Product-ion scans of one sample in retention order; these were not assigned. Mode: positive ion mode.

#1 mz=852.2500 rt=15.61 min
{817.2048, 1.00}
{816.2546, 0.20}
{355.0652, 0.20}
{357.0385, 0.18}
{356.0681, 0.11}
{505.0948, 0.09}
{447.0869, 0.09}
{371.0811, 0.08}
{579.0815, 0.08}
{445.1152, 0.07}
{431.1271, 0.07}
{373.1010, 0.06}
{281.0921, 0.05}
{504.1173, 0.05}
{372.0410, 0.05}
{429.0555, 0.04}
{446.0782, 0.04}
{503.1125, 0.04}
{577.1163, 0.04}
{521.0934, 0.03}
{801.2086, 0.03}
{578.1914, 0.03}
{430.0897, 0.03}
{815.0439, 0.03}
{520.0711, 0.03}
{297.0779, 0.02}
{283.0178, 0.02}
{299.1078, 0.02}

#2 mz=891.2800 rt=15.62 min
{631.5005, 1.00}
{609.5445, 0.64}
{831.4596, 0.51}
{283.1714, 0.48}
{872.9471, 0.48}
{855.3704, 0.46}
{806.5682, 0.45}
{805.8204, 0.40}
{846.7819, 0.28}
{828.3266, 0.25}
{833.5769, 0.25}
{873.9947, 0.24}
{611.2632, 0.22}
{545.0206, 0.21}
{444.8805, 0.20}
{499.2661, 0.19}
{745.2513, 0.19}
{800.1366, 0.19}
{832.8686, 0.19}
{447.1246, 0.18}
{765.3536, 0.18}
{852.8239, 0.17}
{786.1616, 0.17}
{613.3427, 0.16}
{443.2025, 0.15}
{636.2157, 0.14}
{644.5997, 0.14}
{651.3109, 0.14}

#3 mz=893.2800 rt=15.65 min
{607.4460, 1.00}
{837.5888, 0.25}
{874.5574, 0.22}
{732.9520, 0.20}
{833.6229, 0.17}
{793.1939, 0.16}
{879.3094, 0.14}
{819.7680, 0.14}
{847.0210, 0.13}
{811.5427, 0.11}
{750.1265, 0.11}
{655.5239, 0.09}
{875.4305, 0.09}
{772.6949, 0.09}
{700.9510, 0.09}
{465.1774, 0.08}
{757.3167, 0.08}
{807.7112, 0.07}
{820.5986, 0.07}
{777.2130, 0.06}
{575.3398, 0.06}
{752.4363, 0.06}
{723.4347, 0.06}
{372.3540, 0.04}
{808.3306, 0.04}
{610.4362, 0.04}
{872.9969, 0.04}
{265.1199, 0.04}

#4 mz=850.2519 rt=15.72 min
{355.0703, 1.00}
{341.0175, 0.32}
{285.0100, 0.31}
{281.0514, 0.29}
{299.0614, 0.19}
{267.0002, 0.18}
{223.0645, 0.17}
{359.0295, 0.17}
{429.0840, 0.13}
{149.0452, 0.11}
{624.3796, 0.06}
{656.0582, 0.05}
{440.1447, 0.05}
{669.6874, 0.05}
{569.7540, 0.05}
{131.0293, 0.05}
{505.1907, 0.05}
{404.0211, 0.05}
{241.9081, 0.05}
{174.1572, 0.05}
{603.7936, 0.05}
{200.0055, 0.05}
{201.1730, 0.04}

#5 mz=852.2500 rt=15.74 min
{817.2015, 1.00}
{816.4899, 0.32}
{355.0217, 0.27}
{357.0904, 0.16}
{356.0518, 0.15}
{505.1793, 0.12}
{371.1446, 0.11}
{447.1038, 0.10}
{373.1727, 0.09}
{445.1920, 0.08}
{431.0737, 0.07}
{372.2047, 0.07}
{579.1193, 0.06}
{815.4708, 0.06}
{503.1676, 0.06}
{446.1516, 0.05}
{430.1571, 0.05}
{521.1162, 0.05}
{297.0989, 0.04}
{281.1079, 0.04}
{504.1699, 0.04}
{429.0745, 0.03}
{578.2358, 0.03}
{577.2334, 0.03}
{595.1776, 0.03}
{282.1053, 0.03}
{283.0652, 0.03}
{299.0325, 0.02}

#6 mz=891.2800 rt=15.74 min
{746.5756, 1.00}
{832.3154, 0.95}
{697.2180, 0.87}
{781.1098, 0.86}
{799.7538, 0.73}
{400.1435, 0.70}
{744.8738, 0.68}
{833.3851, 0.62}
{631.6631, 0.60}
{831.5437, 0.51}
{573.4607, 0.50}
{801.2368, 0.41}
{645.5802, 0.40}
{788.6784, 0.37}
{812.4283, 0.36}
{803.7612, 0.34}
{872.4919, 0.33}
{817.2771, 0.25}
{830.6702, 0.22}
{530.4291, 0.19}
{749.9639, 0.18}
{770.8727, 0.17}
{312.8732, 0.17}
{487.3622, 0.14}
{847.0876, 0.14}
{873.2104, 0.13}
{683.4662, 0.10}
{445.1220, 0.09}

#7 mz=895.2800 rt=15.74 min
{608.5255, 1.00}
{838.6550, 0.72}
{589.9149, 0.63}
{810.4551, 0.59}
{730.7980, 0.50}
{451.2470, 0.40}
{635.6630, 0.40}
{796.7769, 0.38}
{850.8199, 0.37}
{837.5434, 0.36}
{607.4155, 0.34}
{811.8488, 0.34}
{849.6660, 0.30}
{563.9006, 0.26}
{355.2009, 0.26}
{470.3981, 0.26}
{363.0122, 0.25}
{441.1985, 0.24}
{839.6094, 0.24}
{655.4843, 0.23}
{877.7347, 0.22}
{836.7978, 0.19}
{541.1248, 0.19}
{559.0528, 0.19}
{560.3720, 0.18}
{698.7436, 0.18}
{459.4236, 0.17}
{638.4125, 0.17}

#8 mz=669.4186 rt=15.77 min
{611.4136, 1.00}
{651.3040, 0.64}
{609.3271, 0.35}
{311.2293, 0.24}
{633.2925, 0.24}
{613.2554, 0.20}
{625.1157, 0.15}
{470.3301, 0.14}
{652.6074, 0.14}
{495.2815, 0.13}
{612.1470, 0.12}
{467.5543, 0.12}
{355.1917, 0.11}
{267.1031, 0.11}
{308.7582, 0.11}
{455.4594, 0.10}
{368.4513, 0.10}
{597.2788, 0.10}
{607.4391, 0.09}
{407.1458, 0.09}
{584.2419, 0.09}
{383.0978, 0.09}
{493.4639, 0.08}
{469.2026, 0.08}
{620.6000, 0.08}
{305.2837, 0.07}
{400.9285, 0.07}
{497.4962, 0.07}

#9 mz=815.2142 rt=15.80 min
{697.4798, 1.00}
{755.5051, 0.64}
{797.5670, 0.63}
{757.4083, 0.43}
{699.5955, 0.40}
{796.6727, 0.32}
{388.1643, 0.24}
{729.9147, 0.21}
{754.4300, 0.15}
{756.4796, 0.15}
{779.1813, 0.13}
{591.8102, 0.10}
{650.4228, 0.10}
{710.0687, 0.09}
{609.3746, 0.09}
{717.1910, 0.08}
{527.3131, 0.08}
{772.6235, 0.08}
{577.3287, 0.08}
{428.7423, 0.08}
{237.1513, 0.07}
{707.9315, 0.07}
{733.0210, 0.07}
{776.9968, 0.06}
{499.2747, 0.06}
{336.0509, 0.06}
{627.3721, 0.06}
{269.0904, 0.06}

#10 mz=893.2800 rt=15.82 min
{875.4683, 1.00}
{828.1045, 0.71}
{834.4700, 0.69}
{809.1659, 0.62}
{427.5256, 0.58}
{833.4643, 0.58}
{876.3676, 0.53}
{647.4595, 0.47}
{807.5304, 0.45}
{697.8467, 0.41}
{713.7228, 0.35}
{850.0563, 0.35}
{824.6736, 0.35}
{811.4426, 0.28}
{752.7111, 0.27}
{705.6541, 0.24}
{698.6819, 0.23}
{808.4487, 0.23}
{837.4537, 0.23}
{864.5828, 0.23}
{746.6857, 0.20}
{794.7869, 0.20}
{599.2325, 0.19}
{665.7249, 0.17}
{433.1362, 0.15}
{540.9893, 0.15}
{832.5480, 0.15}
{658.4787, 0.15}

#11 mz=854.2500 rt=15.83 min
{819.1518, 1.00}
{357.1111, 0.23}
{818.1538, 0.16}
{356.1408, 0.11}
{430.9817, 0.10}
{447.2243, 0.08}
{355.1510, 0.08}
{803.1877, 0.07}
{506.1113, 0.06}
{359.1460, 0.06}
{579.0365, 0.05}
{358.0836, 0.05}
{375.0769, 0.05}
{373.9587, 0.04}
{505.1284, 0.04}
{578.0693, 0.04}
{373.0857, 0.04}
{817.2034, 0.04}
{430.2607, 0.04}
{521.0691, 0.04}
{506.9985, 0.04}
{579.8356, 0.03}
{449.0748, 0.03}
{837.5870, 0.03}
{372.1234, 0.03}
{281.1734, 0.03}
{297.1293, 0.03}
{446.3843, 0.03}

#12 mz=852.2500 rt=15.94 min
{817.0557, 1.00}
{355.0219, 0.18}
{634.3841, 0.18}
{357.1138, 0.17}
{815.4227, 0.10}
{792.5872, 0.07}
{834.3256, 0.07}
{356.0991, 0.07}
{445.0859, 0.06}
{505.1473, 0.06}
{373.1235, 0.05}
{602.2405, 0.05}
{846.8896, 0.05}
{281.0370, 0.05}
{447.2103, 0.04}
{789.6000, 0.04}
{800.5598, 0.04}
{813.6006, 0.04}
{416.1664, 0.04}
{767.2453, 0.04}
{551.5865, 0.04}
{579.1794, 0.03}
{446.4557, 0.03}
{430.0901, 0.03}
{343.0199, 0.03}
{284.9346, 0.03}
{824.6735, 0.03}
{835.4584, 0.03}

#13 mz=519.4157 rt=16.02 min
{501.2944, 1.00}
{461.1386, 0.66}
{502.4166, 0.64}
{459.3120, 0.57}
{435.1003, 0.25}
{434.1389, 0.22}
{417.2892, 0.21}
{431.2570, 0.21}
{513.4224, 0.20}
{387.2638, 0.19}
{445.1891, 0.16}
{311.3124, 0.15}
{195.1709, 0.15}
{489.6619, 0.14}
{483.5033, 0.14}
{460.2783, 0.13}
{377.2717, 0.13}
{482.6726, 0.13}
{443.0590, 0.12}
{213.1416, 0.11}
{399.2791, 0.11}
{405.2569, 0.11}
{456.5181, 0.11}
{475.1653, 0.11}
{511.0834, 0.11}
{329.1979, 0.10}
{335.1500, 0.10}
{503.2121, 0.09}

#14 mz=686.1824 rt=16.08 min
{355.0702, 1.00}
{223.0640, 0.60}
{281.0515, 0.59}
{299.0619, 0.36}
{429.0894, 0.17}
{285.0099, 0.16}
{225.0431, 0.16}
{341.0182, 0.15}
{266.9990, 0.09}
{359.0286, 0.09}
{207.0326, 0.07}
{297.0820, 0.06}
{371.1023, 0.04}
{149.0451, 0.02}

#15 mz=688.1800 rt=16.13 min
{357.0679, 1.00}
{223.0640, 0.82}
{355.0698, 0.76}
{281.0518, 0.65}
{184.0735, 0.48}
{356.0714, 0.43}
{283.0479, 0.43}
{299.0615, 0.36}
{301.0585, 0.30}
{282.0520, 0.26}
{225.0474, 0.22}
{225.0550, 0.22}
{343.0182, 0.16}
{224.0640, 0.15}
{431.0880, 0.14}
{285.0111, 0.13}
{300.0634, 0.11}
{268.9937, 0.10}
{266.9969, 0.09}
{286.0098, 0.09}
{287.0070, 0.09}
{430.0903, 0.08}
{207.9754, 0.08}
{315.7906, 0.08}
{507.3229, 0.07}
{316.7178, 0.07}
{213.0666, 0.06}
{379.9007, 0.06}

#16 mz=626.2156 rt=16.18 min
{355.0699, 1.00}
{281.0516, 0.32}
{223.0637, 0.29}
{285.0105, 0.21}
{341.0174, 0.21}
{299.0615, 0.15}
{266.9993, 0.14}
{225.0426, 0.10}
{371.0982, 0.08}
{359.0284, 0.08}
{584.2325, 0.05}
{273.9903, 0.05}
{376.2314, 0.05}
{274.7809, 0.04}
{359.3029, 0.04}
{579.6190, 0.04}
{418.0256, 0.04}
{579.5892, 0.04}
{510.1012, 0.04}
{111.8730, 0.04}

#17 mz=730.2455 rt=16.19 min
{355.0701, 1.00}
{341.0180, 0.59}
{359.0288, 0.32}
{281.0515, 0.28}
{285.0099, 0.20}
{429.0891, 0.19}
{299.0622, 0.16}
{223.0639, 0.16}
{266.9992, 0.15}
{149.0451, 0.11}
{225.0427, 0.09}
{221.0848, 0.08}
{251.0956, 0.07}
{147.0658, 0.05}
{207.0326, 0.05}
{184.0740, 0.05}
{371.1023, 0.04}
{415.0374, 0.03}
{297.0822, 0.03}
{400.9853, 0.03}

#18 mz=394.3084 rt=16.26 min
{121.0054, 1.00}
{239.1963, 0.32}
{257.2339, 0.20}
{89.0874, 0.04}
{376.2075, 0.02}

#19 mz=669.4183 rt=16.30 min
{611.4834, 1.00}
{651.3779, 0.10}
{584.6895, 0.06}
{633.2477, 0.05}
{609.2646, 0.05}
{613.2772, 0.05}
{497.2300, 0.04}
{503.3108, 0.04}
{595.2540, 0.03}
{519.4606, 0.03}
{291.1687, 0.03}
{555.5174, 0.03}
{325.2833, 0.02}
{407.9317, 0.02}
{579.3171, 0.02}
{369.1668, 0.02}
{649.1204, 0.02}

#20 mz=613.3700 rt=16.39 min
{501.2468, 1.00}
{500.2432, 0.47}
{557.3091, 0.25}
{445.1836, 0.10}
{444.1805, 0.08}
{556.3069, 0.06}
{499.2408, 0.05}
{613.3735, 0.02}

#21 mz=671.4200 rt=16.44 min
{612.4181, 1.00}
{613.3806, 0.46}
{653.5012, 0.33}
{559.3859, 0.30}
{611.4347, 0.29}
{553.3383, 0.11}
{541.4393, 0.11}
{610.5319, 0.10}
{635.3799, 0.10}
{411.3344, 0.07}
{654.5627, 0.07}
{615.4940, 0.07}
{550.7640, 0.07}
{487.3949, 0.06}
{626.9261, 0.06}
{483.4950, 0.06}
{597.4246, 0.06}
{573.3458, 0.05}
{455.4215, 0.05}
{551.4976, 0.05}
{652.6737, 0.05}
{431.4062, 0.05}
{419.1757, 0.05}
{555.2303, 0.05}
{309.1634, 0.05}
{586.4857, 0.05}
{451.3346, 0.05}
{659.5148, 0.05}

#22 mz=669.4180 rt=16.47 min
{611.4136, 1.00}
{651.3289, 0.15}
{661.2418, 0.12}
{437.3329, 0.11}
{613.2621, 0.11}
{584.3618, 0.10}
{650.0634, 0.10}
{610.1246, 0.10}
{411.2242, 0.09}
{493.3352, 0.09}
{535.3463, 0.08}
{572.0456, 0.07}
{597.7358, 0.07}
{537.3545, 0.06}
{599.9186, 0.06}
{559.7590, 0.06}
{551.2997, 0.06}
{543.0991, 0.05}
{639.4150, 0.05}
{571.4390, 0.05}
{299.0826, 0.05}
{423.2858, 0.05}
{527.9601, 0.04}
{441.4249, 0.04}
{317.0837, 0.04}
{383.2637, 0.04}
{546.4988, 0.04}
{394.3166, 0.03}

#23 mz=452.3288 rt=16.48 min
{168.1183, 1.00}
{224.1224, 0.26}
{396.2643, 0.23}
{379.2262, 0.03}

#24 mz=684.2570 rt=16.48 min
{355.0701, 1.00}
{281.0516, 0.24}
{285.0099, 0.19}
{299.0618, 0.16}
{341.0177, 0.15}
{221.0850, 0.11}
{266.9994, 0.11}
{223.0642, 0.09}
{359.0302, 0.09}
{149.0456, 0.07}
{415.0381, 0.06}
{499.2303, 0.04}
{429.0893, 0.04}
{400.9837, 0.04}
{225.0414, 0.03}
{184.0733, 0.03}
{147.0671, 0.02}
{371.1024, 0.02}
{387.0951, 0.02}

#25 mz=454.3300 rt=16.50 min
{170.0548, 1.00}
{168.0580, 0.21}
{169.0614, 0.12}
{454.3282, 0.03}
{226.1174, 0.03}

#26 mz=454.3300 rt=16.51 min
{170.0536, 1.00}
{168.1260, 0.40}
{398.2617, 0.27}
{169.1007, 0.24}
{226.1099, 0.24}
{397.2963, 0.11}
{225.1696, 0.08}
{224.1262, 0.07}
{454.3306, 0.05}
{381.2845, 0.02}
{396.2341, 0.02}

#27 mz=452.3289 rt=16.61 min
{168.0715, 1.00}
{224.0890, 0.25}
{396.2619, 0.22}
{379.2649, 0.02}

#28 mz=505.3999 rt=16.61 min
{487.3508, 1.00}
{496.7731, 0.91}
{488.3415, 0.42}
{470.1070, 0.35}
{445.1076, 0.29}
{447.2778, 0.24}
{497.4300, 0.20}
{419.8846, 0.18}
{281.0016, 0.17}
{428.9285, 0.15}
{417.1605, 0.14}
{486.7134, 0.14}
{484.8568, 0.13}
{403.7620, 0.13}
{281.9230, 0.12}
{349.2320, 0.12}
{251.0781, 0.12}
{464.8629, 0.12}
{459.3369, 0.11}
{239.2898, 0.10}
{209.2333, 0.10}
{469.0329, 0.09}
{411.3945, 0.09}
{309.2093, 0.09}
{277.2498, 0.09}
{329.2366, 0.08}
{283.1160, 0.08}
{417.9799, 0.08}

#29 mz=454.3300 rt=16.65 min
{170.0548, 1.00}
{168.0580, 0.25}
{169.0613, 0.15}
{226.1173, 0.03}
{454.3283, 0.03}

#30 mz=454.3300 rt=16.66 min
{170.0430, 1.00}
{398.2793, 0.25}
{226.1245, 0.24}
{168.1080, 0.22}
{169.0640, 0.13}
{397.2957, 0.06}
{225.0802, 0.04}
{224.1122, 0.04}
{381.2137, 0.03}

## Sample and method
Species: Homo sapiens
Instrument: LTQ Velos ETD
Run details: material: cerebrospinal fluid; method: lipidomics LC-MS/MS positive mode; clinical group: reference population (no known metabolic disease)
Data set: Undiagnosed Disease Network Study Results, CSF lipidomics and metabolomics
